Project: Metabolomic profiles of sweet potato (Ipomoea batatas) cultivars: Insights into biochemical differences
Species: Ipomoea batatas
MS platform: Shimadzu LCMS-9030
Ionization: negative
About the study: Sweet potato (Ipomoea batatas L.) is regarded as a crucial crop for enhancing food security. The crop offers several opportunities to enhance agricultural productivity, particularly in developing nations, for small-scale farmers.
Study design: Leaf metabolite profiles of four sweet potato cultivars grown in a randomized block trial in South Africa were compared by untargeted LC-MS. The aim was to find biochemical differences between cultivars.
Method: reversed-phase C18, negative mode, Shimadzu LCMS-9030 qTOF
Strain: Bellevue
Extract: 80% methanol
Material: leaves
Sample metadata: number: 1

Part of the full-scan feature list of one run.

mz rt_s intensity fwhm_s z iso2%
390.9359 31 4.2e3 3 - -
428.9192 31 1.1e4 2 1 27
542.9011 31 4.3e3 2 1 43
512.9051 31 4.1e3 2 - -
359.9460 31 4.0e3 3 - -
386.9399 31 4.7e4 3 - -
387.9411 31 2.2e4 3 - -
472.9254 31 2.0e4 2 - -
426.9205 31 1.6e4 2 - -
474.9243 31 1.6e4 2 1 27
473.9266 31 1.3e4 2 - -
500.9207 31 9.8e3 2 - -
502.9194 31 8.4e3 2 1 31
501.9221 31 6.3e3 2 - -
540.9028 31 4.3e3 2 - -
514.9047 31 4.1e3 2 - -
388.9383 32 2.6e4 3 1 -
427.9213 32 8.8e3 2 - -
358.9449 32 7.6e3 3 - -
360.9432 32 4.7e3 2 1 21
556.8840 32 7.6e3 1 1 53
246.9623 32 6.3e3 3 1 12
245.9652 32 5.5e3 3 - -
442.9064 32 4.9e3 1 - -
272.9591 33 9.1e4 3 1 33
244.9641 33 1.8e4 3 - -
554.8629 33 6.3e3 1 1 83
158.9783 33 2.1e4 3 1 17
440.8822 33 1.5e4 1 1 54
114.9883 33 5.0e3 3 - -
326.9015 33 6.2e3 2 1 37
524.8442 33 4.1e3 1 1 67
317.0552 33 9.9e3 21 1 -
242.9399 33 8.6e3 2 1 25
410.8632 33 5.9e3 2 1 41
461.1521 35 1.1e4 3 1 -
471.0767 35 5.3e3 2 1 13
341.1093 35 1.8e4 2 1 -
179.0559 35 5.8e3 5 - -
387.1151 35 3.3e4 2 1 4
421.0762 36 1.7e4 1 1 11
292.0078 36 1.6e4 2 1 10
451.1232 36 4.7e3 4 1 -
185.0220 36 8.7e3 8 - -
478.1426 36 6.2e3 4 1 -
371.1199 36 5.5e3 1 1 -
191.0561 36 1.0e5 4 1 2
533.1735 36 4.8e4 2 1 6
404.1054 36 4.3e4 3 1 4
377.0862 36 2.6e4 4 1 33
383.0837 37 4.4e3 4 - -
207.0510 37 5.7e3 5 - -
383.1201 37 1.5e4 3 - -
363.0342 37 4.4e3 2 - -
527.1394 38 8.9e3 4 - -
133.0139 38 2.4e4 6 1 -
115.0033 39 5.1e3 6 - -
333.0627 39 5.0e3 4 1 -
362.9976 39 5.0e3 8 - -
192.0232 40 1.4e4 11 - -
191.0198 41 1.6e5 13 - -
173.0090 42 8.1e3 11 - -
423.0039 43 4.1e3 7 1 -
111.0084 43 2.9e4 10 - -
650.9871 43 4.3e3 7 1 -
556.9292 43 5.9e3 7 1 -
421.0034 43 3.5e4 8 - -
458.9594 43 1.3e4 8 1 -
688.9430 43 4.0e3 8 - -
422.0068 44 5.2e3 8 - -
442.9760 44 4.5e3 11 - -
405.0228 45 7.2e3 11 - -
435.9590 45 4.7e3 11 - -
326.9438 45 4.0e3 9 - -
439.0784 47 7.0e3 15 - -
369.0833 52 5.6e3 8 - -
331.0676 59 3.9e3 7 - -
153.0190 63 4.6e3 10 1 -
301.0568 76 7.8e3 16 1 -
369.0833 86 1.3e4 18 1 -
355.0941 88 6.4e3 15 1 -
451.0578 88 4.2e3 16 - -
365.0176 89 4.7e3 11 - -
353.0884 89 1.6e5 16 1 -
707.1845 90 8.2e3 9 - -
729.1667 90 4.3e3 9 - -
375.0704 91 1.6e4 17 - -
365.0100 92 7.3e3 3 - -
577.1365 96 2.0e4 10 1 9
315.0725 103 7.2e3 11 1 -
341.0883 104 1.9e4 15 - -
408.0766 106 6.1e3 14 - -
452.1289 107 6.7e3 20 1 -
365.0015 107 6.3e3 18 - -
503.1418 107 5.1e3 23 - -
451.1255 108 2.7e4 42 - -
487.1022 108 8.6e3 18 1 -
461.1311 109 7.6e3 16 - -
789.2114 110 4.5e3 35 - -
311.0776 114 1.3e4 13 - -
497.1302 115 4.2e3 18 - -
290.0754 119 6.2e3 14 - -
289.0720 121 3.4e4 14 - -
325.0488 121 4.8e3 14 - -
329.0882 126 4.5e3 12 - -
339.0727 131 5.4e3 14 - -
353.0883 135 2.6e4 15 - -
354.0917 136 5.1e3 14 - -
369.0833 139 4.5e4 20 1 -
207.0510 139 1.2e4 19 - -
437.0709 141 7.6e3 21 - -
465.1046 150 4.3e3 15 - -
343.1036 167 8.7e3 14 - -
539.1183 170 5.1e3 8 1 42
503.1416 170 2.4e4 8 - -
383.0989 170 4.2e3 8 - -
341.0882 171 1.4e4 9 1 -
504.1450 171 5.8e3 9 - -
179.0348 173 2.7e4 11 1 -
135.0448 174 4.7e3 13 - -
421.0758 175 1.3e4 11 - -
191.0159 179 6.2e3 10 - -
707.3660 181 6.5e3 3 - -
708.3519 181 6.3e3 1 - -
708.3564 183 6.3e3 1 - -
857.2379 184 1.4e4 16 - -
708.3513 185 8.5e3 2 - -
353.0108 185 4.4e3 3 - -
858.2415 186 5.7e3 16 1 10
709.0243 187 4.0e3 4 - -
761.1012 188 4.2e3 20 1 -
730.1700 188 1.7e4 23 - -
191.0560 189 5.3e4 22 - -
451.0601 189 1.2e4 22 1 -
760.0966 189 6.1e3 20 - -
709.1906 189 4.7e4 18 1 5
729.1665 189 4.7e4 23 - -
353.0884 190 3.8e5 25 1 -
707.1848 190 4.1e5 19 1 -
192.0595 191 4.5e3 22 - -
731.1720 191 5.7e3 22 - -
707.3879 191 4.7e3 8 - -
658.1578 191 9.6e3 13 - -
191.0142 191 7.1e3 9 - -
353.2335 192 4.7e3 10 - -
173.0454 192 4.3e3 19 - -
708.3242 192 4.2e3 2 1 -
705.1690 192 4.9e3 14 - -
355.0939 192 1.7e4 23 1 -
353.0111 194 4.4e3 4 - -
708.3355 194 7.1e3 2 - -
191.0159 195 6.0e3 5 - -
707.3775 195 4.7e3 1 - -
931.2327 195 8.6e3 7 1 21
577.1365 196 1.8e4 8 1 -
707.3556 196 6.4e3 2 - -
191.0185 197 4.5e3 5 - -
375.0704 199 7.9e3 11 - -
451.1255 199 1.5e4 6 1 6
787.1960 199 6.8e3 5 1 -
913.2073 200 6.1e3 5 1 21
805.2185 200 6.0e3 9 - -
503.1418 201 4.9e3 6 - -
803.2268 201 5.2e3 5 1 -
863.1854 202 1.0e4 5 1 -
399.0974 203 5.9e3 6 1 -
319.0827 203 5.4e3 5 1 -
341.0882 205 1.4e4 4 - -
385.1148 205 4.7e3 4 1 -
335.0776 206 3.9e3 5 - -
325.0488 207 5.9e3 4 1 -
289.0719 207 8.6e4 4 1 3
369.0832 207 2.5e4 3 1 -
357.0595 207 5.9e3 4 - -
511.1467 207 5.6e3 7 1 -
465.0176 208 1.6e4 4 1 15
865.2004 208 8.1e3 4 1 -
543.0458 208 4.0e3 3 - -
891.2224 209 7.4e3 3 1 16
363.0760 209 2.1e4 5 - -
909.2326 209 1.4e4 4 1 17
595.1681 210 2.0e4 4 1 9
364.0794 210 4.1e3 5 - -
305.0703 210 7.6e4 6 1 8
465.1410 210 3.1e4 6 1 -
375.0702 211 6.8e3 6 - -
625.1424 211 7.6e3 5 1 -
933.2329 211 1.6e4 5 1 -
729.1663 211 8.0e3 4 1 -
707.1845 212 6.0e4 4 1 11
191.0560 212 2.0e4 6 - -
191.0147 212 5.6e3 5 - -
475.1184 212 4.4e3 5 1 -
353.0883 212 2.7e5 6 1 4
951.2436 212 3.9e4 5 1 16
784.1514 212 4.3e3 5 1 -
515.1396 213 4.5e3 5 - -
575.1203 213 4.1e3 4 1 -
885.2115 214 4.1e3 5 - -
406.1660 214 6.1e3 5 1 10
531.1155 215 6.0e4 5 1 -
533.1297 216 2.0e4 8 1 -
337.0931 216 1.4e4 4 1 5
870.2204 216 1.6e4 7 - -
434.1049 216 1.1e4 6 2 -
869.2167 217 3.4e4 7 - -
965.2594 217 2.8e4 6 1 -
935.2475 217 7.1e3 4 1 -
871.2228 217 5.5e3 7 - -
948.2522 217 4.5e3 4 - -
379.1614 218 5.4e3 3 1 -
979.2731 218 8.1e3 5 1 -
947.2480 218 8.0e3 4 - -
949.2563 218 5.2e3 4 1 -
387.1667 218 3.0e4 5 1 4
556.1344 219 1.2e4 3 2 -
967.2516 219 9.8e3 5 1 16
535.1304 219 4.6e3 4 2 -
515.1283 219 6.3e3 4 - -
467.1599 219 4.2e3 8 - -
771.2010 220 4.3e4 3 1 13
803.1881 220 6.4e3 8 1 27
303.0909 220 7.5e3 5 - -
367.1040 221 2.9e4 5 1 3
993.2545 222 1.3e4 4 1 21
627.1483 222 2.2e4 5 1 -
661.1193 222 5.4e3 5 - -
873.2327 222 1.6e4 3 1 15
161.0817 223 6.4e3 5 - -
626.2858 223 4.6e3 4 - -
595.0775 223 9.0e3 5 1 -
979.2470 223 7.8e3 3 1 -
625.1426 223 2.7e5 5 1 -
820.1902 223 1.5e4 6 1 21
547.6309 223 5.5e3 5 - -
337.0933 223 9.2e3 4 1 -
963.2449 223 5.6e3 4 1 -
711.1436 224 1.2e4 3 1 -
563.1424 224 1.0e4 5 2 -
547.1305 224 9.7e3 6 - -
981.2553 224 6.5e3 6 - -
542.1367 224 4.0e3 4 1 -
395.1930 224 4.3e3 3 1 -
667.1535 224 3.9e3 4 - -
979.2736 225 7.3e3 3 1 -
695.1633 225 5.7e3 3 1 16
613.1578 225 4.1e3 3 1 -
498.1199 225 5.1e3 3 1 -
564.1425 225 4.2e3 5 2 -
677.1741 225 5.3e3 3 1 -
515.6267 225 6.5e3 12 - -
665.1741 225 4.6e3 3 1 -
515.0212 228 7.1e3 2 3 -
515.6514 228 4.5e3 10 - -
353.0233 228 4.5e3 2 - -
191.0560 229 4.4e3 7 1 -
515.7327 229 4.0e3 8 - -
353.0883 229 3.3e4 8 1 -
353.0067 230 5.0e3 4 - -
897.1214 230 2.4e4 4 1 21
983.2879 230 4.4e3 5 - -
627.0498 230 1.5e4 8 1 18
493.0999 230 4.1e3 4 1 -
613.0940 231 9.4e3 11 1 11
557.0618 231 5.9e3 4 1 -
380.9927 231 1.0e4 5 - -
467.1598 231 5.6e3 4 1 18
609.1465 231 1.4e4 6 1 -
821.2353 232 3.9e3 9 1 -
515.4146 233 4.9e3 10 1 -
515.1208 233 5.6e5 16 1 10
463.0891 233 1.6e4 7 - -
515.3241 233 5.0e3 8 - -
515.7625 233 4.6e3 10 2 -
515.8122 233 4.2e3 9 2 -
353.0104 233 8.8e3 6 - -
516.2889 233 4.0e3 4 - -
989.2385 233 5.9e3 4 1 24
505.0999 234 1.6e4 6 1 9
473.1100 234 9.1e3 10 - -
515.7112 234 5.3e3 10 - -
549.0896 235 6.4e3 6 1 27
516.6366 235 4.3e3 10 1 -
607.1317 235 2.7e4 5 1 -
921.2155 235 4.8e4 4 1 21
304.9800 236 5.0e3 4 - -
405.0868 236 7.9e4 4 1 9
695.1634 237 7.9e3 7 1 14
593.1518 237 6.5e3 6 1 -
371.1355 237 1.3e4 4 1 6
447.0941 237 1.0e4 5 1 -
691.1684 237 6.4e3 4 1 -
461.1098 238 7.6e3 5 1 -
549.1992 238 5.2e3 6 1 -
721.1788 238 4.6e3 4 1 -
193.0506 238 1.5e5 5 1 2
505.2663 238 5.9e3 4 - -
499.1256 238 1.7e4 6 1 9
671.1205 239 1.2e4 8 1 -
263.0960 239 9.2e3 4 - -
823.2149 239 5.0e3 5 1 -
335.0346 239 4.1e3 6 - -
529.1362 239 1.8e4 7 1 -
911.1369 239 1.2e4 4 1 22
489.1048 240 6.8e3 5 - -
395.0084 240 2.9e4 5 1 9
591.1371 240 1.1e4 5 1 -
677.1529 240 5.6e4 5 1 11
483.1518 241 4.4e3 5 - -
545.1711 242 4.4e3 6 1 -
537.1026 242 7.1e3 14 1 14
281.1396 242 4.7e3 4 1 -
522.2650 242 5.1e3 6 1 -
519.2458 243 5.8e3 5 1 -
287.1501 243 1.1e4 4 1 -
475.2557 243 5.6e3 5 1 -
521.2613 244 1.8e4 6 - -
623.2366 244 4.8e3 4 1 -
473.1463 244 7.9e3 4 1 -
567.1188 244 4.5e3 5 1 25
571.0774 244 4.7e3 4 1 21
577.1939 244 3.9e3 5 - -
479.2507 245 2.1e4 8 1 7
429.1741 245 4.1e3 4 - -
433.2451 245 5.4e3 4 1 -
469.2213 245 4.2e3 4 - -
783.2197 245 9.9e3 4 - -
445.1512 246 2.0e4 4 1 7
515.2592 246 5.7e3 1 - -
519.1886 246 3.9e3 4 - -
267.0910 246 4.1e4 4 - -
784.2231 246 4.4e3 4 1 18
413.1462 246 5.0e3 5 1 -
805.2405 247 1.1e4 4 - -
268.0941 247 4.8e3 4 - -
531.1519 247 1.2e5 5 1 7
579.2094 247 6.8e3 9 1 -
497.2074 247 2.8e4 4 1 11
806.2440 247 5.1e3 4 1 -
799.2507 248 6.9e3 3 - -
927.1680 248 2.2e4 3 1 21
821.2716 248 1.7e4 4 1 -
911.1372 248 1.2e4 4 1 27
487.1620 248 5.9e4 5 1 6
289.1117 248 4.3e4 5 1 7
314.9781 248 5.9e3 4 - -
409.0242 248 2.0e4 5 - -
315.0514 248 1.7e4 5 1 4
395.0085 248 1.7e5 5 1 8
410.0273 249 4.3e3 4 - -
497.1676 249 1.6e4 5 1 7
681.2781 250 6.9e3 10 1 -
453.1774 250 9.2e3 5 1 7
603.2095 250 4.9e3 5 1 -
967.6189 250 5.5e3 4 1 29
723.5044 251 7.2e4 5 1 12
677.4987 251 5.0e3 5 1 -
459.2245 251 4.1e3 12 1 -
510.1707 252 4.3e3 4 1 -
713.4756 252 2.8e4 5 1 42
465.1775 252 7.5e3 5 1 -
459.2608 253 8.1e3 5 1 -
509.1675 253 1.4e4 5 - -
311.1173 253 7.4e3 5 - -
505.2664 253 8.6e4 5 1 -
463.2557 253 2.2e4 5 1 -
507.2726 254 4.9e3 5 1 -
453.2261 254 5.2e3 5 1 -
461.2400 254 1.1e4 9 1 -
503.2509 255 3.2e4 5 1 -
573.1628 255 2.9e4 4 1 8
529.1726 255 1.0e4 4 1 -
379.0136 256 2.9e4 5 1 9
570.2389 256 4.3e3 5 - -
983.1947 257 1.5e4 4 1 26
925.1527 257 2.2e4 6 1 20
314.0436 257 9.0e3 6 - -
299.0201 257 5.2e3 7 1 -
412.0268 258 1.2e4 6 1 -
913.2822 258 9.5e3 5 1 20
583.2078 258 9.0e3 3 - -
328.9916 258 1.2e4 2 - -
329.0670 258 1.4e4 6 - -
595.0778 258 6.8e3 3 1 -
409.2865 258 4.7e3 5 - -
409.4505 258 3.9e3 5 - -
409.5972 258 4.2e3 4 - -
949.6732 259 1.4e4 6 1 21
409.0245 259 5.4e5 8 1 12
453.1709 259 1.9e4 5 1 14
313.9651 259 1.4e4 3 - -
409.4774 259 4.5e3 4 - -
841.0385 259 2.4e4 6 1 -
431.0062 260 5.8e3 11 1 13
349.0504 260 6.3e3 5 - -
477.0117 261 8.3e3 10 1 -
577.2822 262 7.9e3 12 - -
399.1797 262 2.1e4 7 - -
477.1811 262 4.9e3 6 - -
493.2299 263 9.2e3 5 1 -
